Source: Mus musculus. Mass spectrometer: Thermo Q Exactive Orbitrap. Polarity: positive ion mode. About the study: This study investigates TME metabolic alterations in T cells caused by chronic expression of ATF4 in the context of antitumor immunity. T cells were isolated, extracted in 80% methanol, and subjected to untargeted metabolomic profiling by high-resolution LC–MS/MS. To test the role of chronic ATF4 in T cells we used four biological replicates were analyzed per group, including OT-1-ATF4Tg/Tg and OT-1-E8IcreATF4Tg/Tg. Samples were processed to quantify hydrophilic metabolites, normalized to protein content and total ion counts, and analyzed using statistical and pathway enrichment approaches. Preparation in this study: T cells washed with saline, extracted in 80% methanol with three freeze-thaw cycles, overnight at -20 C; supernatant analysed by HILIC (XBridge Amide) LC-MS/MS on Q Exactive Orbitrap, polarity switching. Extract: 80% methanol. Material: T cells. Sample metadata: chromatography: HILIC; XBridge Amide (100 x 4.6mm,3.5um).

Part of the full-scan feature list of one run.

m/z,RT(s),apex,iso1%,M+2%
228.1955,625,4.5e4,-,-
251.1500,625,4.4e4,-,-
118.0935,625,4.0e4,-,-
386.8477,625,3.7e4,-,-
196.0967,625,3.6e4,-,-
195.1490,625,3.5e4,-,-
195.0762,625,3.5e4,-,-
375.1976,625,3.5e4,-,-
211.1914,625,3.4e4,-,-
269.1069,625,3.3e4,-,-
181.1080,625,3.0e4,-,-
194.0922,625,2.9e4,-,-
697.0906,625,2.7e4,-,-
104.0529,625,2.7e4,-,-
156.0806,625,2.7e4,-,-
233.1492,625,2.7e4,-,-
200.1392,625,2.6e4,-,-
247.1662,625,2.6e4,-,-
296.0654,626,5.5e5,-,-
171.0762,626,2.4e5,-,-
102.0549,626,2.1e5,-,-
132.1191,626,1.9e5,-,-
148.0652,626,1.8e5,-,-
148.0664,626,1.6e5,-,-
515.0814,626,6.5e4,-,-
145.1084,626,6.5e4,-,-
114.0914,626,4.6e4,-,-
148.0397,626,4.4e4,-,-
231.1237,626,4.3e4,-,-
118.1009,626,4.1e4,-,-
142.1224,626,3.8e4,-,-
212.1391,626,3.6e4,-,-
499.1073,626,2.9e4,-,-
75.0310,626,2.8e4,-,-
207.9980,628,2.0e5,-,-
87.0441,628,1.1e5,-,-
355.0508,628,8.0e4,-,-
223.9718,628,7.4e4,-,-
339.0766,628,7.1e4,-,-
377.0324,628,6.2e4,-,-
151.0962,628,6.0e4,-,-
166.0933,628,5.2e4,-,-
298.0635,628,5.0e4,-,-
110.0601,628,4.7e4,-,-
83.0628,628,3.9e4,-,-
143.1176,628,3.0e4,-,-
165.1134,628,2.8e4,-,-
217.1180,628,2.5e4,-,-
148.0797,630,6.4e4,-,-
111.0553,630,6.4e4,-,-
137.0706,630,5.5e4,-,-
393.0064,630,3.9e4,-,-
296.2328,630,3.6e4,-,-
215.1024,630,3.1e4,-,-
414.9883,630,2.7e4,-,-
229.9799,631,4.7e4,-,-
218.1495,631,3.7e4,-,-
178.0608,631,2.9e4,-,-
158.0924,631,2.8e4,-,-
225.2070,633,1.0e5,-,-
188.1391,633,4.6e4,-,-
256.1750,633,3.5e4,-,-
80.9478,633,3.4e4,-,-
396.4131,633,2.9e4,-,-
184.1808,633,2.7e4,-,-
74.0964,635,6.1e5,-,-
118.0820,635,1.5e5,-,-
170.1287,635,4.9e4,-,-
768.1193,635,4.9e4,-,-
206.0773,635,3.7e4,-,-
252.1088,635,3.5e4,-,-
251.1275,635,3.2e4,-,-
158.9218,635,2.7e4,-,-
280.0915,636,4.8e5,9,-
215.2228,636,6.0e4,-,-
257.2222,636,4.6e4,-,-
60.0640,636,4.6e4,-,-
297.0686,640,4.6e4,-,-
132.1258,640,2.9e4,-,-
190.1436,641,5.1e4,-,-
431.3867,641,4.9e4,-,-
146.1708,641,4.4e4,-,-
177.1021,641,2.9e4,-,-
255.1699,641,2.8e4,-,-
133.0992,643,2.7e5,7,-
582.0601,643,1.2e5,-,-
598.0341,643,9.8e4,-,-
193.9823,643,9.3e4,-,-
178.0086,643,8.4e4,-,-
166.0932,643,5.0e4,-,-
65.0193,643,4.0e4,-,-
209.9563,643,3.5e4,-,-
176.1182,643,3.1e4,-,-
192.1016,643,2.8e4,-,-
132.0966,645,6.3e5,-,-
285.2168,645,5.4e5,18,-
125.0902,645,1.1e5,-,-
166.0803,645,6.5e4,-,-
168.1228,645,5.6e4,-,-
88.0393,645,4.4e4,-,-
620.0141,645,3.4e4,-,-
180.9873,645,3.2e4,-,-
363.9914,645,3.1e4,-,-
226.2037,645,2.8e4,-,-
222.1234,645,2.6e4,-,-
148.0967,646,2.4e5,-,-
385.1281,646,9.5e4,-,-
141.1022,646,8.6e4,-,-
116.0344,646,7.2e4,-,-
208.1078,646,6.6e4,-,-
151.1228,646,5.7e4,-,-
83.0628,646,3.7e4,-,-
201.1596,646,2.8e4,-,-
190.1184,646,2.7e4,-,-
136.0867,646,2.5e4,-,-
128.0707,648,5.2e5,-,-
177.0244,648,2.2e5,-,-
155.1178,648,1.2e5,-,-
139.0863,648,9.9e4,-,-
215.1177,648,7.5e4,-,-
133.0549,648,6.8e4,-,-
134.0574,648,6.4e4,-,-
157.0605,648,6.0e4,-,-
110.0964,648,4.3e4,-,-
114.0549,648,4.1e4,-,-
122.0635,648,4.0e4,-,-
152.1181,648,3.9e4,-,-
348.0175,648,3.5e4,-,-
133.0677,648,3.2e4,-,-
309.0774,648,3.1e4,-,-
217.1043,648,2.9e4,-,-
192.9985,650,2.8e5,-,-
87.0553,650,1.3e5,-,-
69.0448,650,1.3e5,-,-
171.0164,650,9.5e4,-,-
208.9723,650,9.1e4,-,-
155.0427,650,7.7e4,-,-
218.1496,650,3.2e4,-,-
114.1276,650,2.5e4,-,-
244.1188,650,2.4e4,-,-
133.0660,652,7.3e4,-,-
74.0236,652,3.6e4,-,-
251.1277,652,2.6e4,-,-
140.0703,652,2.5e4,-,-
375.1139,653,1.1e5,-,-
308.2174,653,4.4e4,-,-
762.1210,653,3.7e4,-,-
242.1745,653,2.3e4,-,-
630.0695,655,2.7e5,23,-
646.0434,655,2.1e5,-,-
166.0971,655,1.8e5,-,-
148.1160,655,1.1e5,-,-
740.1403,655,9.5e4,-,-
238.0447,655,8.4e4,-,-
214.0586,655,8.2e4,-,-
652.0514,655,7.3e4,-,-
204.0861,655,7.2e4,-,-
132.0889,655,5.8e4,-,-
254.0186,655,5.3e4,-,-
166.0929,655,5.0e4,-,-
198.1235,655,4.5e4,-,-
260.0526,655,3.8e4,-,-
272.1502,655,3.5e4,-,-
125.0426,655,3.4e4,-,-
247.1661,655,2.8e4,-,-
84.0574,657,4.8e4,-,-
130.0975,657,4.0e4,-,-
152.0816,657,2.5e4,-,-
287.2326,658,2.5e4,-,-
132.0860,660,1.3e5,-,-
668.0255,660,1.2e5,-,-
147.0843,660,8.3e4,-,-
113.1073,660,7.0e4,-,-
627.1182,660,6.2e4,-,-
176.1280,660,5.5e4,-,-
647.0461,660,4.6e4,-,-
134.0709,660,3.5e4,-,-
156.0654,660,3.5e4,-,-
272.1854,660,3.4e4,-,-
165.1134,660,2.6e4,-,-
233.1494,660,2.4e4,-,-
160.1330,662,4.0e5,8,-
118.0823,662,1.4e5,-,-
239.2479,662,1.2e5,-,-
112.0869,662,1.1e5,-,-
159.0764,662,1.1e5,-,-
113.0709,662,7.1e4,-,-
166.0790,662,6.1e4,-,-
157.1699,662,5.5e4,-,-
683.9977,662,4.7e4,-,-
243.2428,662,4.2e4,-,-
186.9952,662,4.1e4,-,-
690.0047,662,3.4e4,-,-
180.1129,662,3.3e4,-,-
154.1225,662,2.8e4,-,-
212.1641,662,2.6e4,-,-
74.0964,663,6.1e5,-,-
230.1397,663,5.3e5,-,-
188.1755,663,5.1e5,11,-
174.1276,663,1.6e5,-,-
